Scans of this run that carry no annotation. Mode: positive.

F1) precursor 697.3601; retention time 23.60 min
{309.2827, 23} {310.2772, 20} {610.3997, 5} {637.3892, 4} {639.3617, 5} {679.5192, 43} {680.5203, 100}

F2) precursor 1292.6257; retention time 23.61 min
{309.3615, 13} {399.3579, 8} {479.3609, 8} {547.1414, 13} {685.3912, 7} {833.5868, 7} {857.7396, 9} {974.7024, 100} {985.5411, 26} {1024.7096, 8} {1025.6306, 8} {1054.6348, 10} {1100.2223, 20} {1120.3169, 12} {1151.0558, 12} {1207.6460, 9} {1235.3345, 17} {1236.5592, 8} {1256.9883, 16} {1273.8723, 23} {1275.1707, 15} {1275.8192, 15}

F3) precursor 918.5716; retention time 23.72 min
{309.3041, 4} {310.2787, 4} {637.3245, 100} {900.6571, 11} {901.6912, 10}

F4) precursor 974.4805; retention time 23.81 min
{309.2819, 44} {323.3457, 22} {338.4044, 11} {397.4469, 16} {423.3456, 9} {518.4980, 16} {580.3354, 9} {585.6414, 18} {637.2838, 100} {638.1599, 18} {654.5710, 21} {656.7431, 11} {663.6767, 12} {665.8366, 16} {688.5865, 23} {731.4899, 11} {767.5215, 7} {837.2446, 8} {851.6288, 14} {906.2856, 8} {936.7507, 13} {957.7366, 69}

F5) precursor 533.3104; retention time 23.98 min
{265.2790, 6} {309.3317, 6} {347.1627, 5} {377.3073, 7} {379.3778, 9} {392.2962, 6} {405.3387, 7} {419.4737, 20} {420.4076, 60} {421.3232, 46} {460.3475, 5} {472.9077, 7} {475.4376, 17} {477.3747, 8} {487.5607, 8} {497.5490, 15} {502.8097, 7} {514.6253, 18} {515.4305, 100} {516.3430, 22} {517.4907, 9} {524.7043, 20}

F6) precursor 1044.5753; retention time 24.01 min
{227.2802, 13} {309.3364, 15} {854.4658, 5} {877.6782, 6} {915.5378, 4} {939.6353, 5} {1006.6935, 5} {1009.6868, 10} {1027.4835, 100}

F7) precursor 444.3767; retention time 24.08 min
{123.0780, 12} {125.1385, 6} {295.1477, 7} {297.3713, 10} {318.3010, 15} {333.3387, 8} {370.3721, 7} {372.3783, 6} {381.3806, 12} {384.3657, 10} {386.3950, 9} {388.0368, 35} {389.3581, 17} {398.3673, 9} {399.3852, 15} {408.6503, 9} {409.4596, 15} {416.2927, 6} {426.3355, 86} {427.3250, 90} {435.9703, 6} {444.3773, 100}

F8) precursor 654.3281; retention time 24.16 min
{112.8504, 2} {133.0847, 3} {133.8240, 2} {135.0793, 2} {174.9226, 2} {186.8766, 2} {283.2615, 22} {309.2767, 22} {310.2809, 22} {311.2828, 17} {341.2106, 5} {465.4710, 2} {508.6207, 2} {528.9585, 2} {548.2219, 2} {572.4464, 3} {654.3375, 100}

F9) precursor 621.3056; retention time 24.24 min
{565.2582, 100} {566.2634, 29} {603.5539, 7} {612.3240, 10}

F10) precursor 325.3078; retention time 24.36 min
{95.0847, 46} {97.1004, 30} {99.0798, 8} {107.0850, 13} {109.1004, 54} {111.1161, 21} {121.1004, 20} {123.1161, 55} {125.1319, 9} {135.0799, 10} {135.1161, 15} {137.1317, 27} {139.1106, 8} {149.1320, 15} {151.1472, 20} {163.1471, 17} {165.1628, 16} {177.1625, 8} {191.1778, 8} {282.3137, 11} {307.2977, 12} {325.3059, 100}

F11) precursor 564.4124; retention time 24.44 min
{282.2903, 4} {309.2715, 9} {480.3734, 100} {481.3698, 9} {508.3441, 42} {509.4137, 4} {546.4006, 10} {547.4025, 50}

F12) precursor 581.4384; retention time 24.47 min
{147.1160, 5} {239.0457, 6} {337.0219, 27} {353.1851, 4} {376.2570, 6} {377.2617, 4} {393.0841, 42} {412.2921, 5} {413.2965, 5} {440.2875, 13} {441.2914, 12} {469.1146, 23} {496.3504, 63} {497.3533, 77} {524.3437, 4} {525.1766, 100} {525.3523, 7} {562.3969, 4} {563.4006, 6}

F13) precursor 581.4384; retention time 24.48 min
{496.3549, 11} {497.3866, 32} {525.1592, 100} {526.1511, 20} {563.4519, 12} {564.4027, 41}

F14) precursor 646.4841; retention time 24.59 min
{475.3957, 11} {492.4664, 6} {518.4484, 13} {534.3457, 100} {535.3499, 10} {541.5191, 11} {585.5374, 4} {599.4972, 19} {600.5373, 8} {628.4634, 5} {631.4811, 21} {632.5566, 5}

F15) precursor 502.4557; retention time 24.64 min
{140.1417, 7} {363.3413, 46} {390.3738, 100}

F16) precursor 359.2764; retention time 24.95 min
{123.1314, 8} {151.1792, 7} {163.1418, 6} {175.1856, 6} {177.1580, 9} {189.1087, 6} {203.1819, 6} {219.2082, 8} {233.2246, 14} {246.3080, 12} {247.2195, 10} {273.2852, 8} {275.2566, 12} {285.2067, 12} {289.2904, 9} {301.3540, 6} {303.2462, 54} {313.3666, 14} {323.3517, 8} {331.3878, 12} {341.2543, 100} {342.3161, 23}

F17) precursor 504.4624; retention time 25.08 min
{140.1307, 7} {141.1103, 4} {363.3670, 11} {364.3558, 38} {365.3539, 20} {390.3584, 33} {391.3454, 100} {392.3356, 53} {459.3031, 11} {486.4559, 4}

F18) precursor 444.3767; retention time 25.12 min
{151.0840, 7} {188.2009, 9} {221.1631, 9} {233.2051, 7} {251.8661, 14} {257.2835, 8} {297.2654, 11} {313.2637, 8} {318.2388, 13} {359.3308, 8} {370.2531, 8} {372.3276, 9} {381.2615, 13} {384.2756, 9} {386.1495, 10} {388.2628, 25} {389.2857, 12} {398.3775, 9} {399.3773, 26} {409.4089, 26} {426.4964, 100} {427.3299, 67}

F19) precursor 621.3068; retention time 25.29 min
{565.3234, 100} {566.2974, 29} {603.5631, 7} {612.3376, 13}

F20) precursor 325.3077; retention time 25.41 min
{95.0848, 29} {97.1004, 21} {99.0797, 7} {107.0849, 7} {109.1005, 43} {111.0798, 6} {111.1162, 16} {121.1004, 12} {123.1162, 35} {125.0953, 7} {129.0903, 7} {135.0797, 7} {135.1162, 13} {137.1319, 21} {139.1113, 7} {149.1318, 15} {151.1474, 12} {163.1474, 12} {165.1628, 9} {289.2874, 11} {307.2977, 13} {325.3061, 100}

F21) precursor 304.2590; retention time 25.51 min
{135.0845, 59} {137.1443, 9} {149.0753, 36} {150.1401, 10} {151.1361, 35} {163.1604, 14} {165.1077, 47} {175.1252, 75} {191.2192, 11} {192.1584, 15} {193.1901, 14} {201.1934, 9} {217.1736, 17} {221.1298, 11} {232.2258, 8} {234.2713, 10} {246.1846, 9} {248.2938, 35} {262.1117, 11} {269.1352, 14} {286.2502, 100} {287.1939, 100}

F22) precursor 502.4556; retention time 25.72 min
{140.1064, 8} {363.3347, 46} {389.3580, 7} {390.3498, 100}

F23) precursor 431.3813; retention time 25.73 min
{109.1004, 5} {123.0798, 7} {123.1163, 4} {311.2927, 62} {312.2963, 100} {315.2280, 5} {431.3877, 47}

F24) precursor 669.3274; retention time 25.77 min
{181.0252, 45} {227.0459, 4} {245.0927, 12} {283.1080, 7} {301.1547, 20} {313.1184, 23} {369.1806, 100} {501.1414, 10} {557.2035, 39} {613.2653, 45} {669.3280, 7}

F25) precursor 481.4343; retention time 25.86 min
{393.4352, 8} {417.4327, 5} {421.3980, 8} {423.4268, 7} {425.2173, 6} {435.4243, 15} {445.3947, 13} {449.3356, 5} {463.3470, 100} {464.4113, 19}

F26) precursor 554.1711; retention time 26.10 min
{99.0436, 5} {133.0851, 40} {136.0523, 4} {177.1108, 14} {184.0726, 5} {311.2924, 100} {522.4115, 9}

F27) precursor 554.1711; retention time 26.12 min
{311.2963, 21} {442.3259, 5} {491.4936, 7} {496.4205, 4} {518.3433, 7} {519.4577, 8} {535.4769, 9} {536.4556, 19} {537.4247, 100} {545.8672, 82} {546.4960, 22}

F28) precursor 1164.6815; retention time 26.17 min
{415.3660, 24} {442.4797, 19} {645.4386, 16} {667.5411, 13} {776.6837, 18} {798.5256, 23} {898.9427, 16} {948.8949, 19} {991.9506, 29} {1005.6223, 31} {1009.6836, 13} {1014.2169, 21} {1045.8120, 17} {1052.9877, 14} {1073.9958, 15} {1104.9653, 36} {1105.6610, 23} {1125.4912, 16} {1127.1144, 15} {1129.5796, 26} {1146.0502, 14} {1147.8207, 100}

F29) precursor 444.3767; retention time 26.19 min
{121.1220, 6} {166.1238, 6} {223.1167, 26} {224.2283, 21} {286.3094, 13} {300.2879, 15} {318.3114, 19} {321.3584, 6} {345.3601, 17} {381.3792, 11} {386.4150, 27} {387.3840, 14} {388.2712, 36} {389.2813, 55} {393.3685, 6} {398.4876, 8} {399.3908, 11} {409.3630, 8} {416.4744, 7} {426.4392, 100} {427.3838, 76} {436.0980, 21}

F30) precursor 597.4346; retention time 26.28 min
{512.5267, 4} {513.4050, 8} {523.4366, 4} {541.1953, 5} {579.4781, 40} {580.4352, 100}

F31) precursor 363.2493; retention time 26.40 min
{109.0753, 7} {123.1478, 12} {137.1614, 6} {149.0563, 21} {177.2073, 6} {191.2333, 7} {195.2100, 9} {205.2483, 8} {223.1603, 8} {237.1886, 16} {247.1632, 56} {251.1749, 57} {265.2548, 13} {279.2284, 10} {289.2733, 6} {293.3059, 11} {303.2155, 6} {305.3398, 18} {307.1173, 42} {327.3245, 7} {345.3117, 100} {346.3008, 8}

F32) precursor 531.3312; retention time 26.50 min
{377.3476, 5} {404.3309, 5} {419.3134, 100} {457.3600, 5} {471.2970, 7} {473.3994, 13} {475.3114, 60} {489.4285, 5} {495.4600, 5} {513.4910, 42} {514.4469, 9}

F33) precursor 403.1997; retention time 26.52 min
{217.0881, 17} {281.3339, 5} {291.1883, 5} {329.2540, 6} {347.1347, 100} {348.1773, 5} {357.4269, 8} {367.3928, 5} {385.3436, 84} {386.3786, 5}

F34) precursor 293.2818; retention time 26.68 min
{95.0847, 15} {97.0640, 9} {97.1003, 11} {107.0847, 9} {109.1004, 24} {111.0797, 6} {111.1161, 10} {121.1004, 13} {123.1161, 26} {125.0953, 15} {135.1162, 8} {137.1317, 12} {139.1110, 9} {149.1316, 13} {151.1473, 8} {163.1470, 6} {165.1627, 6} {167.1421, 17} {181.1580, 5} {191.1783, 13} {275.2716, 12} {293.2800, 100}

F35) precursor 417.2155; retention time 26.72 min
{319.2096, 5} {361.1879, 100} {363.1934, 9} {375.1832, 7} {399.3278, 13}

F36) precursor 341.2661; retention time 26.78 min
{95.1332, 6} {99.0391, 4} {117.0633, 16} {123.1479, 8} {219.1660, 5} {229.1694, 21} {239.2447, 5} {257.2433, 5} {267.3018, 49} {282.3404, 5} {283.2380, 5} {285.2815, 21} {296.3533, 14} {299.3375, 34} {313.2865, 10} {323.3286, 100}

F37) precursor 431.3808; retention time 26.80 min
{95.1312, 5} {109.1316, 6} {123.1389, 7} {149.0661, 6} {163.1273, 14} {173.1158, 26} {191.2350, 7} {193.1647, 5} {198.2421, 6} {209.2039, 15} {226.2304, 9} {227.1756, 7} {228.1876, 35} {244.1169, 100} {245.1865, 5} {272.2731, 6} {311.3401, 9} {312.2779, 15} {375.1732, 15} {386.3227, 4} {413.3326, 47} {414.3470, 7}

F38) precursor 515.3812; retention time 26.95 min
{347.1372, 5} {403.2010, 21} {441.2528, 35} {459.2636, 100}

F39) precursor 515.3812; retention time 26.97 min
{403.4638, 8} {441.2791, 17} {459.2618, 100} {497.3636, 28} {498.3667, 6}

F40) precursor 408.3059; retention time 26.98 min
{123.1137, 8} {136.1251, 8} {220.1531, 13} {221.1723, 63} {222.2209, 11} {248.2223, 5} {249.1985, 23} {250.1762, 64} {266.1735, 50} {294.2240, 8} {334.3230, 9} {348.3655, 6} {350.3806, 7} {351.3340, 5} {353.2696, 7} {362.2681, 51} {363.2570, 17} {372.3631, 12} {389.4050, 10} {390.3656, 100} {391.2994, 20} {406.3286, 27}

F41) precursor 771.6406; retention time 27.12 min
{433.0353, 19} {449.5165, 13} {459.2503, 17} {487.0648, 21} {617.5557, 11} {635.7633, 11} {638.6502, 13} {659.6583, 14} {670.1437, 14} {692.8030, 12} {698.9614, 13} {709.4424, 11} {728.4059, 12} {729.6931, 13} {736.5859, 100} {740.5907, 12} {742.3535, 12} {753.3396, 26} {754.5473, 88} {755.4991, 21} {759.8813, 13} {762.7313, 16}

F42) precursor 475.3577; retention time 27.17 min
{418.3754, 7} {419.2662, 28} {458.3665, 100}

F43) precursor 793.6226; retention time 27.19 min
{362.3928, 16} {369.3109, 15} {408.3534, 69} {564.3981, 16} {606.6252, 23} {607.6376, 19} {608.7681, 59} {705.3130, 14} {715.3035, 14} {733.8132, 16} {735.6495, 42} {758.0649, 22} {758.8524, 27} {761.9418, 16} {762.9134, 16} {764.6746, 28} {768.6910, 17} {775.7937, 100} {776.7623, 61} {777.6214, 16} {782.1138, 21} {784.6024, 14}

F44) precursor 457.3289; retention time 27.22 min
{195.1437, 18} {331.2305, 100} {401.2478, 72} {439.3517, 15} {440.4423, 5}

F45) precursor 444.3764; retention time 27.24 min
{223.2385, 17} {224.1244, 20} {275.1606, 13} {311.3170, 60} {317.3861, 8} {342.4105, 6} {345.2830, 52} {346.2434, 9} {356.4306, 6} {371.2521, 13} {372.4351, 6} {384.2920, 8} {386.3557, 13} {387.3209, 9} {388.3854, 23} {389.2564, 6} {409.3272, 15} {425.4028, 11} {426.4950, 88} {427.4369, 100} {428.6902, 9} {435.9690, 6}

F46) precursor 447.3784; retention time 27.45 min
{85.0984, 11} {109.1442, 4} {123.1140, 5} {141.1229, 34} {149.0311, 7} {151.0463, 4} {289.1253, 46} {305.3722, 4} {307.1727, 18} {321.2389, 6} {363.2279, 5} {373.3384, 5} {387.4236, 6} {389.4043, 11} {391.2159, 45} {403.3822, 7} {411.5038, 8} {429.3822, 100} {430.4913, 15} {431.1358, 11}

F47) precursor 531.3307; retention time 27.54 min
{377.3796, 8} {419.3525, 100} {446.3719, 14} {473.4280, 12} {475.2380, 64} {495.6877, 5} {513.4609, 44} {514.4483, 8}

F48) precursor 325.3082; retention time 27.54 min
{95.0848, 12} {97.1004, 11} {109.1005, 18} {111.1161, 11} {121.1004, 7} {123.1161, 17} {125.0953, 6} {125.1318, 5} {129.0904, 7} {135.1162, 6} {137.1319, 8} {139.1110, 4} {149.1316, 10} {151.1473, 7} {157.1215, 5} {163.1472, 7} {165.1628, 4} {191.1786, 4} {249.2565, 4} {289.2878, 9} {307.2979, 13} {325.3059, 100}

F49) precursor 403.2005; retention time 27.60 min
{217.1370, 5} {291.0826, 5} {347.1121, 100} {385.3326, 24}

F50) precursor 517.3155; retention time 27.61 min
{95.8799, 50} {107.9498, 48} {109.1010, 100} {137.1314, 80} {149.1329, 63} {162.9739, 48} {208.7585, 47} {331.3070, 50} {343.7019, 54} {489.4144, 58} {499.4034, 53} {499.4477, 52} {509.8108, 57} {514.9922, 70}

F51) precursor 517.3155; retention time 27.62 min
{233.2561, 7} {251.2849, 4} {387.2547, 6} {391.0293, 6} {401.2967, 4} {404.4340, 6} {405.4119, 9} {431.6915, 4} {443.2648, 11} {444.1848, 4} {457.3894, 10} {459.4001, 21} {460.5070, 12} {461.2988, 39} {471.3770, 8} {473.4854, 4} {475.3512, 5} {481.4756, 10} {482.4625, 5} {489.2677, 4} {499.3766, 100} {500.3498, 20}

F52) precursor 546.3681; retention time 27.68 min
{269.3347, 5} {391.4065, 35} {416.3795, 6} {434.2976, 12} {445.7744, 6} {459.4746, 22} {473.3819, 7} {483.4708, 6} {486.5928, 11} {487.4119, 19} {488.4039, 8} {489.4991, 6} {490.3745, 17} {500.4785, 6} {501.4461, 9} {502.4025, 8} {503.4389, 6} {510.6243, 16} {511.4843, 26} {528.3629, 100} {529.4717, 81} {537.7588, 9}

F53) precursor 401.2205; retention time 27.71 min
{311.2926, 20} {312.2962, 5} {345.1595, 15} {401.2215, 100}

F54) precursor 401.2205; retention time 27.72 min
{311.3107, 83} {312.3042, 29} {345.1593, 100} {346.1917, 6} {382.3784, 4} {383.3417, 30} {384.3667, 6}

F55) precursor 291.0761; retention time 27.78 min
{109.0855, 24} {123.1091, 22} {137.1491, 16} {149.1536, 7} {151.1967, 25} {163.1239, 11} {175.2156, 8} {179.1953, 16} {191.2293, 8} {193.2263, 16} {203.2412, 9} {207.2560, 17} {217.1641, 9} {231.2305, 12} {233.2342, 11} {235.1808, 23} {245.2885, 10} {249.2648, 7} {255.2014, 7} {263.2331, 11} {273.2335, 100} {274.2440, 17}

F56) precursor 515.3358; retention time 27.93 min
{385.1927, 5} {403.2005, 24} {403.3036, 4} {441.2527, 47} {459.2636, 100} {471.2808, 5} {472.2835, 4} {497.3159, 5}

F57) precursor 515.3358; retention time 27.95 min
{403.4202, 8} {441.2605, 21} {459.3033, 100} {471.4303, 4} {496.5364, 6} {497.4571, 38} {498.4313, 7}

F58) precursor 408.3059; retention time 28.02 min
{136.1523, 10} {165.1886, 7} {183.0357, 15} {220.2574, 11} {221.1667, 24} {222.1624, 8} {249.2485, 13} {250.2090, 23} {266.1852, 12} {276.9884, 8} {278.1646, 11} {294.2781, 8} {295.2168, 39} {296.1308, 67} {350.3476, 7} {352.4037, 7} {361.4367, 16} {362.4072, 28} {363.4174, 9} {372.3038, 14} {390.4007, 100} {391.3423, 17}

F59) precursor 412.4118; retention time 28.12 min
{356.4130, 11} {357.2268, 8} {377.3335, 5} {394.4204, 36} {395.3485, 100}

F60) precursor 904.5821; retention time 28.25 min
{227.2598, 16} {255.3196, 17} {287.0558, 19} {620.5660, 14} {621.6598, 14} {625.5468, 14} {641.7339, 11} {645.6194, 38} {672.5117, 18} {689.9431, 11} {692.5944, 17} {719.7493, 10} {726.6031, 10} {782.8080, 13} {858.6611, 11} {868.6006, 14} {869.6989, 21} {873.5518, 13} {874.7602, 39} {882.1863, 14} {886.7119, 100} {887.7437, 50}

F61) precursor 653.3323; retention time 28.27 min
{171.1367, 12} {172.1305, 5} {227.2421, 24} {228.1964, 10} {311.2329, 4} {367.3751, 8} {447.2800, 6} {541.2394, 7} {581.8381, 10} {593.4550, 8} {594.4332, 6} {595.4415, 21} {597.2796, 100} {598.3038, 16} {608.4631, 6} {621.4605, 8} {634.8600, 4} {635.6509, 15} {636.6317, 11} {644.9522, 5}

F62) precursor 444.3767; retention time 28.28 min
{104.0848, 28} {109.0536, 27} {109.1002, 37} {148.9300, 24} {149.0571, 26} {169.8568, 24} {179.0822, 21} {235.9421, 26} {300.3255, 66} {311.2908, 100} {315.1945, 36} {341.3006, 32} {426.4276, 58} {427.3399, 68}

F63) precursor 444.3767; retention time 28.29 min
{149.1461, 6} {223.1532, 20} {224.1028, 18} {257.2479, 8} {285.2552, 8} {311.3089, 29} {318.2138, 22} {325.3733, 5} {342.3753, 6} {345.3166, 8} {367.2176, 5} {370.3506, 8} {371.2894, 9} {381.3109, 7} {386.3814, 14} {387.3503, 5} {388.2281, 37} {398.3860, 6} {408.3823, 10} {409.2519, 8} {426.3708, 86} {427.2941, 100}

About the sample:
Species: Homo sapiens
Mass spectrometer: LTQ Orbitrap Velos
Material: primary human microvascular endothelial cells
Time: 24 h
Extract: MPLEx chloroform phase (lipids)
Method: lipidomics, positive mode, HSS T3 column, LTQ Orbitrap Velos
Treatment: mock infection
Title: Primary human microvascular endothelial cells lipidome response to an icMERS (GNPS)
